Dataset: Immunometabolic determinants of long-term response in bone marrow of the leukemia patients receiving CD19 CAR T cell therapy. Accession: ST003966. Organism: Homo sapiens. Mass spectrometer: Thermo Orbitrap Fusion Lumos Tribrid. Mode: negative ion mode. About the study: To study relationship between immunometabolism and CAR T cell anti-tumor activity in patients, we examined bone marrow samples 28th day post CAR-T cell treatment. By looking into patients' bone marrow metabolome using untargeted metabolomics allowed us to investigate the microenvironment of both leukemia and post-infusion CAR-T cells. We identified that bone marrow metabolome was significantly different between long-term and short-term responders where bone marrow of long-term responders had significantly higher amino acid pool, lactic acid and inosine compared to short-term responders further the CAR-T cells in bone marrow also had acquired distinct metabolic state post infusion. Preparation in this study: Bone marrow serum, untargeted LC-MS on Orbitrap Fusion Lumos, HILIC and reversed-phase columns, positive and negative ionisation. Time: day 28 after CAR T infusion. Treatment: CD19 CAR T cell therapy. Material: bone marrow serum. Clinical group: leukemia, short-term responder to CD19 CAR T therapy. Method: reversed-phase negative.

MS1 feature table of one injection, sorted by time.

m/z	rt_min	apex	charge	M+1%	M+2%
350.0130	7.77	3.3e5	-	-	-
308.0713	7.78	4.3e5	-	-	-
624.3394	7.79	6.4e5	1	33	-
527.2862	7.79	2.2e5	-	-	-
397.1789	7.80	8.2e5	-	-	-
241.0105	7.80	7.7e5	-	-	-
215.0019	7.81	9.1e5	1	9	-
511.2549	7.81	3.8e5	-	-	-
339.0755	7.81	2.4e5	-	-	-
629.3548	7.82	6.9e5	1	44	-
405.1921	7.82	4.8e5	-	-	-
329.1760	7.82	4.3e5	-	-	-
577.1499	7.83	2.8e5	-	-	-
474.1772	7.83	2.6e5	-	-	-
605.2387	7.84	5.8e5	-	-	-
355.1398	7.84	2.6e5	-	-	-
213.1132	7.85	2.5e5	-	-	-
228.1605	7.86	8.4e5	-	-	-
624.3394	7.87	5.2e5	1	37	-
464.3018	7.87	3.1e5	-	-	-
389.0911	7.87	2.8e5	-	-	-
445.1904	7.88	3.3e5	-	-	-
253.1346	7.90	9.3e5	-	-	-
432.0904	7.91	4.2e5	-	-	-
141.0470	7.91	3.5e5	-	-	-
581.2969	7.91	3.4e5	-	-	-
222.0485	7.91	2.7e5	-	-	-
672.3066	7.92	4.8e5	1	41	-
345.0378	7.92	2.2e5	-	-	-
229.0176	7.93	9.7e5	-	-	-
488.1927	7.93	6.5e5	-	-	-
225.1133	7.93	2.4e5	-	-	-
521.2030	7.94	3.3e5	-	-	-
411.2027	7.94	2.7e5	-	-	-
476.1831	7.95	3.8e5	-	-	-
259.1550	7.95	2.2e5	-	-	-
200.1292	7.97	5.2e5	-	-	-
437.1798	7.97	4.2e5	-	-	-
329.1607	7.97	2.2e5	-	-	-
200.9980	7.97	2.2e5	-	-	-
